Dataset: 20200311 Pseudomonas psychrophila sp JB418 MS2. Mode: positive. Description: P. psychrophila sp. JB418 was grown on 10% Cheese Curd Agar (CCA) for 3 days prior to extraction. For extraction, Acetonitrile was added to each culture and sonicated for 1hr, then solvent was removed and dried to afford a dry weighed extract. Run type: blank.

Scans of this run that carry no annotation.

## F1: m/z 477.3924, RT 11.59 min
129.9891:4 / 226.9512:4 / 236.9853:4 / 241.1464:4 / 243.9431:3 / 255.1798:2 / 270.9780:7 / 304.9695:7 / 343.9824:3 / 371.1906:3 / 409.1830:4 / 413.2677:13 / 451.2643:2 / 459.2890:2 / 474.3131:4 / 474.3451:5 / 475.1960:3 / 475.2451:4 / 475.3290:6 / 475.3685:3 / 475.8323:3 / 477.3907:100

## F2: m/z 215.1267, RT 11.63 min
62.9816:4 / 71.0842:5 / 80.9496:10 / 82.9453:5 / 88.0769:2 / 90.9772:4 / 98.0598:3 / 107.9680:4 / 129.9870:8 / 140.1108:2 / 147.0919:4 / 157.0502:3 / 176.1040:2 / 177.1150:2 / 197.1117:2 / 200.1889:2 / 201.0513:3 / 212.1203:3 / 212.1977:3 / 213.1155:16 / 213.1463:11 / 215.1262:100

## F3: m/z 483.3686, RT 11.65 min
91.9800:4 / 127.0750:4 / 129.9867:8 / 132.9864:11 / 135.0040:7 / 147.0036:5 / 163.1094:4 / 175.0347:5 / 277.1467:5 / 288.1504:5 / 320.2618:5 / 327.2277:6 / 348.9939:3 / 376.2039:3 / 395.2322:3 / 413.2674:4 / 415.2990:4 / 425.2137:4 / 481.2624:13 / 481.4035:6 / 481.4551:5 / 483.3633:100

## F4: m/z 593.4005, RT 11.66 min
64.9785:5 / 80.9470:6 / 90.9752:5 / 129.9881:21 / 135.0034:8 / 197.9722:4 / 209.0810:4 / 226.9489:7 / 246.9763:3 / 267.0468:3 / 281.1659:6 / 286.0667:3 / 451.2579:3 / 481.2791:7 / 518.3430:4 / 571.9857:3 / 590.8789:4 / 591.3392:4 / 591.3932:3 / 591.4495:4 / 591.4784:3 / 593.4020:100

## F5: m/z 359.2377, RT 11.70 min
90.9770:23 / 91.0561:3 / 107.9687:4 / 119.0862:5 / 129.9887:6 / 158.9643:29 / 221.0697:4 / 226.9516:28 / 250.1752:4 / 271.1267:4 / 289.1543:3 / 290.2158:3 / 291.1990:4 / 292.2312:3 / 294.9446:5 / 356.3509:5 / 357.1524:4 / 357.1892:7 / 357.2194:5 / 357.2640:10 / 357.3578:4 / 359.2399:100

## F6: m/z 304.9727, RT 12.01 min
85.9987:13 / 90.9767:3 / 129.9879:100 / 151.9702:5 / 192.9964:3 / 197.9753:5 / 236.9852:4 / 302.1313:5 / 302.2435:4 / 302.3055:26 / 303.1016:4 / 303.1437:17 / 303.3075:4

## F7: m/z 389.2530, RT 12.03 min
71.0848:5 / 129.9875:17 / 148.9645:4 / 149.0230:13 / 158.9646:6 / 176.0264:5 / 197.9721:5 / 216.9199:6 / 236.9830:7 / 247.0898:4 / 256.9588:4 / 265.9656:7 / 281.0652:6 / 318.2451:5 / 319.2443:4 / 320.2554:24 / 321.1430:5 / 331.0765:5 / 387.1975:10 / 387.2342:10 / 387.2733:34 / 389.2514:100

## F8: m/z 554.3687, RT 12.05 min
107.9686:4 / 129.9865:13 / 135.0014:8 / 152.0816:4 / 158.9637:4 / 216.0596:4 / 216.9196:4 / 226.9503:5 / 236.9881:4 / 265.9625:12 / 309.9920:10 / 343.9855:4 / 365.0649:4 / 485.3180:4 / 487.2287:6 / 490.1029:4 / 551.3403:6 / 551.6312:4 / 551.8908:5 / 552.3257:6 / 552.4116:4 / 554.3706:100

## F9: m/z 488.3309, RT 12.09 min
129.9868:3 / 145.9606:1 / 158.9621:2 / 175.9492:1 / 188.1071:1 / 197.9734:3 / 217.0771:1 / 226.9528:2 / 252.1165:1 / 265.9610:6 / 271.1138:1 / 288.0036:1 / 288.1698:1 / 317.2052:1 / 318.2541:1 / 333.1164:1 / 349.1047:1 / 431.2142:1 / 485.3852:3 / 486.3785:1 / 486.4995:2 / 488.3308:100

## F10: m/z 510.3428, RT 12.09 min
85.9971:2 / 90.9776:2 / 129.9880:9 / 166.0883:1 / 188.1069:2 / 197.9752:3 / 210.1176:2 / 214.9617:3 / 226.9531:4 / 236.9854:6 / 237.0049:2 / 260.9772:2 / 265.9616:24 / 270.9777:2 / 304.9734:18 / 305.9794:2 / 309.9897:5 / 343.9854:4 / 507.4541:2 / 507.5320:2 / 508.3857:2 / 510.3434:100

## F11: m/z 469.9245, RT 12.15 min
90.9748:4 / 120.9884:5 / 129.9866:21 / 197.9746:10 / 200.9510:3 / 219.9552:4 / 226.9511:20 / 227.9483:3 / 236.9893:7 / 265.9622:100 / 266.9660:4 / 267.9666:6 / 270.9772:4 / 304.9738:10 / 333.2192:4 / 334.2430:5 / 466.8225:21 / 467.2601:3 / 467.3152:6 / 467.3633:7 / 467.8076:4 / 468.3154:5

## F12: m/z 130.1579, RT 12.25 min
62.9293:100 / 63.0001:24 / 64.9284:8 / 65.0401:10 / 72.0798:10 / 73.0210:17 / 77.0366:17 / 90.0435:12 / 103.0532:21 / 128.0467:15

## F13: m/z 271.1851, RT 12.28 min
64.9772:6 / 70.0669:8 / 88.0775:5 / 100.0761:5 / 129.9982:5 / 132.9863:6 / 135.0025:100 / 149.0636:5 / 149.0845:5 / 190.0049:5 / 202.1416:7 / 204.9891:6 / 205.0820:13 / 228.0751:5 / 230.1360:7 / 254.2475:19 / 255.2519:9 / 256.2642:7 / 258.0407:5 / 269.1362:6 / 269.1635:6 / 271.1858:42

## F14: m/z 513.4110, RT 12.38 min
64.9762:5 / 90.9770:9 / 106.9452:3 / 129.9877:12 / 132.9875:5 / 135.0017:19 / 158.9629:5 / 172.9821:4 / 226.9501:13 / 239.0750:3 / 243.9412:4 / 256.2613:4 / 265.9643:3 / 293.1697:3 / 313.0967:3 / 336.2466:3 / 339.1540:3 / 438.9560:3 / 510.3565:3 / 511.3588:4 / 511.4002:5 / 513.4111:100

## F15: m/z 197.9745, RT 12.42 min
62.9812:18 / 69.0081:22 / 72.9395:18 / 72.9567:17 / 73.9304:22 / 78.0351:17 / 85.9988:100 / 89.0368:28 / 115.9803:20 / 129.9862:86 / 131.9713:50 / 133.9908:44 / 136.0848:21 / 136.1012:17 / 146.0704:25 / 166.0558:17 / 168.0538:27 / 170.1053:41 / 178.0948:20 / 183.0798:17 / 187.1051:18 / 196.1110:17

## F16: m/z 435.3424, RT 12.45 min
62.9797:6 / 85.9991:9 / 90.9776:20 / 129.9865:100 / 143.0288:7 / 147.9978:6 / 152.0692:6 / 155.0732:7 / 184.9854:7 / 191.0646:8 / 197.9742:10 / 232.0953:15 / 265.9608:17 / 271.1540:6 / 298.9187:6 / 302.1760:7 / 303.1208:8 / 337.2377:12 / 368.2710:7 / 385.3786:6 / 433.1931:6 / 435.3430:14

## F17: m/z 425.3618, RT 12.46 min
90.9769:22 / 129.9884:8 / 142.1604:7 / 176.0779:6 / 287.1444:6 / 289.1623:8 / 290.1034:6 / 290.1893:6 / 300.1218:7 / 318.2426:22 / 318.9917:8 / 319.2416:13 / 320.2569:27 / 321.2612:8 / 335.0549:6 / 343.9877:7 / 422.2350:26 / 422.2671:9 / 423.2020:7 / 423.2361:13 / 423.3459:11 / 425.3602:100

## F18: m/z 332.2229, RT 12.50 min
64.9774:6 / 85.9967:6 / 90.9774:21 / 91.0549:6 / 119.0866:18 / 129.9880:97 / 130.9903:7 / 158.9635:10 / 197.9744:29 / 212.2378:6 / 221.9708:6 / 226.9474:7 / 240.2703:6 / 265.9622:37 / 289.1566:5 / 329.1959:13 / 329.2296:11 / 330.1570:7 / 330.2046:10 / 330.2312:6 / 330.3399:6 / 332.2191:100

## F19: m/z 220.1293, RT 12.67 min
80.9472:8 / 83.0627:6 / 85.0738:6 / 106.0872:5 / 111.0141:5 / 126.9585:9 / 137.9213:5 / 138.9796:11 / 162.1019:14 / 164.0805:6 / 178.0946:6 / 178.1313:11 / 180.1090:8 / 181.0991:7 / 200.1978:9 / 217.1039:100 / 218.0806:9 / 218.1096:28 / 218.1282:8 / 218.1704:6 / 218.1896:17 / 218.2138:7

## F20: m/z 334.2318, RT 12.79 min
85.9976:5 / 90.9758:7 / 91.0548:6 / 119.0872:18 / 129.9877:52 / 135.0029:4 / 151.0851:3 / 158.9662:4 / 180.1006:3 / 197.9783:4 / 212.2405:5 / 213.2375:3 / 240.2685:5 / 265.9619:8 / 316.1151:3 / 316.2213:3 / 331.1519:4 / 331.2090:32 / 332.1670:4 / 332.2202:91 / 332.3324:86 / 334.2350:100

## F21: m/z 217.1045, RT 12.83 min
95.0883:4 / 135.0907:4 / 161.0788:3 / 171.1005:4 / 174.0796:5 / 200.2156:4 / 214.1375:12 / 214.2506:9 / 215.0872:6 / 215.1256:100 / 215.2560:4 / 217.1038:90

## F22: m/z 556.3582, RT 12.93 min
85.9972:3 / 129.9875:31 / 449.3597:100 / 450.3633:27 / 451.3645:7

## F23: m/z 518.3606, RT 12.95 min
90.9761:18 / 337.2360:3 / 338.2359:3 / 449.3597:100 / 450.3632:24 / 451.3650:5

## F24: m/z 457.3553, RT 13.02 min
137.0575:14 / 199.1518:15 / 243.9204:17 / 283.2789:10 / 289.9747:13 / 319.2416:10 / 321.2000:17 / 321.2575:10 / 322.0170:11 / 351.2331:10 / 371.1695:10 / 380.2527:17 / 389.1800:12 / 414.9931:14 / 454.2781:12 / 454.3329:16 / 454.3789:17 / 455.2849:14 / 455.3331:21 / 455.3928:16 / 455.4370:14 / 457.3489:100

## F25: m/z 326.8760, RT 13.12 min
83.0608:24 / 84.9600:100 / 115.9632:41 / 116.9730:22 / 124.0868:84 / 126.9677:57 / 144.8630:21 / 156.8909:44 / 160.8855:24 / 165.1127:61 / 174.9020:25 / 184.8840:64 / 192.8750:23 / 202.8948:21 / 207.8697:21 / 215.8951:28 / 217.8859:24 / 220.8698:44 / 230.8631:28 / 233.9008:46 / 243.8825:34 / 247.8641:30

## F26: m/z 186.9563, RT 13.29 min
55.9342:38 / 56.9419:16 / 57.9345:23 / 59.9299:8 / 71.9288:39 / 72.9369:100 / 74.9528:19 / 84.9592:46 / 89.9400:17 / 90.9034:12 / 97.9691:30 / 98.9624:10 / 100.9324:43 / 105.9362:9 / 112.9552:8 / 114.9561:8 / 116.9718:33 / 118.9426:26 / 118.9679:10 / 126.9676:47 / 128.9379:29 / 128.9637:17

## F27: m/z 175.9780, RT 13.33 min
55.9338:20 / 68.9426:7 / 70.9560:11 / 71.9290:32 / 72.9368:100 / 74.9329:17 / 83.9266:7 / 84.9601:10 / 89.9390:15 / 90.9027:23 / 90.9469:7 / 91.0541:6 / 91.9356:9 / 92.9011:39 / 94.8989:8 / 96.9375:8 / 100.9331:8 / 114.9825:8 / 115.9591:9 / 118.9422:9 / 128.9543:7 / 133.9266:8

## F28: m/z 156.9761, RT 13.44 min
55.9337:16 / 67.9347:9 / 70.9577:45 / 71.9292:19 / 72.9370:100 / 72.9866:9 / 89.9398:18 / 90.9465:10 / 97.9688:9 / 98.9760:33 / 100.9315:8 / 111.9846:9 / 112.9564:9 / 113.9639:62 / 114.9838:33 / 115.9600:10 / 116.9268:8 / 117.9352:21 / 128.9500:45 / 131.9747:11 / 132.9588:29 / 142.9533:18

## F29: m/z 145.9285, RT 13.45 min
55.9337:26 / 56.9418:10 / 57.9349:25 / 58.9395:9 / 59.9361:14 / 60.9844:10 / 62.9290:52 / 62.9814:18 / 64.9269:18 / 67.9330:11 / 68.9417:9 / 69.9328:10 / 71.9294:49 / 71.9518:11 / 72.9367:100 / 83.9300:14 / 84.9601:96 / 91.0541:9 / 116.9505:10 / 118.9423:13 / 124.0164:9 / 128.9379:9

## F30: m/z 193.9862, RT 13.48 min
72.9367:39 / 83.9294:23 / 84.9591:49 / 111.9833:51 / 112.9879:28 / 113.9408:58 / 114.9476:19 / 116.9638:26 / 118.9413:21 / 125.9649:35 / 132.9587:77 / 135.0434:70 / 142.9527:82 / 151.9363:21 / 152.9613:22 / 153.9748:21 / 154.9693:20 / 155.9746:100 / 168.9230:34 / 168.9492:23 / 173.9855:49 / 178.9212:27

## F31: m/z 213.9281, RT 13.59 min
84.9608:100 / 97.9698:31 / 98.9762:38 / 113.9634:31 / 114.9840:83 / 117.9337:37 / 118.9426:34 / 128.9474:39 / 128.9987:44 / 130.9426:27 / 130.9781:33 / 131.0156:43 / 131.9298:73 / 133.9281:28 / 135.9479:32 / 147.9698:34 / 157.9660:81 / 158.9714:67 / 170.9848:36 / 172.9873:49 / 175.0046:40 / 175.9780:47

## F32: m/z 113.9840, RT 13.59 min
55.9347:4 / 57.9346:3 / 70.0214:3 / 70.9404:9 / 70.9572:4 / 71.9278:5 / 71.9403:5 / 71.9929:3 / 72.9372:100 / 73.9376:5 / 74.9370:11 / 75.9262:4 / 76.9322:5 / 90.9460:12 / 98.9755:4 / 100.9423:7 / 110.9709:3

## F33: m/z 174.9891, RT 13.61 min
55.9334:11 / 68.9409:6 / 69.9345:5 / 71.9301:16 / 72.9368:45 / 72.9854:7 / 73.9376:6 / 74.9276:7 / 84.9588:29 / 86.9642:7 / 89.9394:12 / 90.9036:100 / 91.9037:6 / 91.9355:6 / 92.9021:24 / 94.9005:8 / 97.9688:7 / 100.9940:6 / 108.9129:6 / 117.9357:6 / 130.9669:6 / 134.9408:7

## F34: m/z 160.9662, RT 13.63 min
55.9342:25 / 56.9429:11 / 70.9586:31 / 71.9289:17 / 72.9369:100 / 80.9448:11 / 84.9602:15 / 89.9393:29 / 90.9487:25 / 100.9328:15 / 113.9626:29 / 113.9886:15 / 114.9847:58 / 115.9578:20 / 116.9275:13 / 117.9339:58 / 118.9427:18 / 128.9502:87 / 135.9466:17 / 145.9385:20 / 148.9877:12 / 158.0649:12

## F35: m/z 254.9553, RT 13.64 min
102.9466:22 / 113.9626:34 / 128.9995:27 / 135.9285:28 / 137.9661:23 / 141.9587:49 / 145.9306:29 / 158.9735:100 / 159.9696:22 / 165.9027:28 / 178.0309:22 / 183.9122:53 / 195.9115:52 / 196.9156:26 / 210.9124:26 / 210.9330:23 / 213.8885:39 / 213.9226:35 / 218.8803:33 / 224.9601:27 / 231.8683:25 / 236.0270:23

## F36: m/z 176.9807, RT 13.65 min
55.9335:37 / 70.9406:36 / 71.9292:42 / 72.9367:41 / 80.9920:39 / 84.9602:52 / 92.9019:100 / 96.9360:35 / 98.9754:68 / 100.9677:52 / 105.9342:32 / 111.9688:50 / 116.9287:39 / 117.9344:41 / 131.0020:54 / 131.0152:61 / 132.9740:36 / 133.9271:85 / 135.9241:42 / 139.9612:41 / 141.9572:35 / 163.9619:36

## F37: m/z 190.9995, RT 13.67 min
68.9422:46 / 72.9364:67 / 97.9684:54 / 98.9742:46 / 100.9295:67 / 105.0290:46 / 113.9850:55 / 115.9663:44 / 117.9362:73 / 118.9436:97 / 128.9371:63 / 129.9716:46 / 130.9619:48 / 135.0429:93 / 145.0148:46 / 146.9731:46 / 146.9874:66 / 148.9461:50 / 149.0181:100 / 149.9432:54 / 160.9098:54 / 178.9172:49

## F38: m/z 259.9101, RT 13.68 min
100.9762:22 / 117.9347:51 / 118.9414:44 / 131.9755:22 / 135.9441:34 / 141.9600:82 / 145.9284:27 / 156.9773:41 / 158.9740:100 / 163.9412:32 / 175.9410:22 / 175.9653:28 / 176.9861:41 / 185.9838:34 / 197.9424:30 / 199.0036:35 / 199.0511:31 / 205.0090:24 / 210.8852:22 / 219.9358:27 / 232.1589:27 / 236.9394:33

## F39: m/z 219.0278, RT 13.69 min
72.9354:31 / 84.9612:23 / 100.9337:15 / 100.9691:15 / 102.9479:53 / 114.9845:81 / 117.9348:35 / 118.9418:37 / 128.9498:40 / 133.9283:12 / 135.9512:14 / 142.9784:13 / 143.0401:17 / 149.0265:21 / 157.9662:70 / 158.9748:100 / 163.9406:13 / 172.9903:12 / 173.0496:12 / 175.9785:17 / 176.9836:32 / 206.9160:12

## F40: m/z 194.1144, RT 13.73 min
55.9351:15 / 67.9335:26 / 70.9589:14 / 71.9285:14 / 72.9371:100 / 80.9925:18 / 84.9589:18 / 88.0096:13 / 90.9484:16 / 96.9363:22 / 107.0495:42 / 108.0514:15 / 116.9290:22 / 116.9633:18 / 117.9337:30 / 128.9378:13 / 132.9036:23 / 132.9572:39 / 135.0444:60 / 160.9099:20 / 175.0615:13 / 178.9258:21

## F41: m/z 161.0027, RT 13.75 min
55.9344:22 / 57.9424:5 / 70.9572:5 / 71.9287:18 / 72.9368:100 / 74.9315:4 / 90.9505:4 / 97.9921:3 / 98.9761:6 / 100.9405:4 / 103.0120:4 / 113.9644:5 / 118.9405:3 / 128.9509:10 / 130.9397:3 / 131.9752:4

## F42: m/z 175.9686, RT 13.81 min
56.9647:28 / 71.9294:66 / 72.9372:41 / 84.9596:76 / 88.9523:24 / 90.9028:85 / 98.9750:27 / 102.9483:45 / 116.9320:26 / 116.9756:55 / 118.9686:29 / 128.9379:25 / 130.9648:25 / 131.0012:41 / 131.9302:29 / 132.0038:31 / 132.9592:27 / 133.9272:100 / 134.9418:34 / 150.0141:25 / 151.9357:29 / 161.9477:34

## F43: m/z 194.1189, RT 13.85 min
83.9286:27 / 98.9744:54 / 109.9881:34 / 112.9917:27 / 113.9417:37 / 113.9644:32 / 128.9821:31 / 132.0050:28 / 132.9580:36 / 133.9290:24 / 134.9706:24 / 135.0441:99 / 137.9645:31 / 141.9692:29 / 142.9550:64 / 146.9770:28 / 154.9663:45 / 155.9753:72 / 160.9090:27 / 164.9835:24 / 173.9855:52 / 194.1163:100

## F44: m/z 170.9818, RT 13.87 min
72.9364:56 / 84.9600:99 / 90.9023:20 / 90.9468:26 / 90.9763:15 / 92.8997:25 / 97.9695:18 / 110.9740:17 / 112.9562:19 / 113.9614:18 / 116.9706:15 / 128.9527:21 / 129.9328:16 / 129.9592:17 / 130.9648:15 / 130.9825:21 / 131.0142:16 / 131.9306:100 / 132.0013:29 / 133.9279:22 / 149.9723:16 / 156.9612:15

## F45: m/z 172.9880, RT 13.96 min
72.9370:57 / 84.9596:59 / 86.9527:20 / 90.9033:58 / 112.9569:21 / 113.9613:28 / 116.9298:23 / 117.9347:34 / 118.9712:19 / 129.9343:39 / 129.9583:31 / 130.9654:30 / 130.9797:24 / 131.9305:100 / 131.9710:23 / 132.0044:31 / 133.9275:30 / 147.9705:45 / 149.0266:18 / 149.9680:20 / 151.9374:24 / 161.9492:45
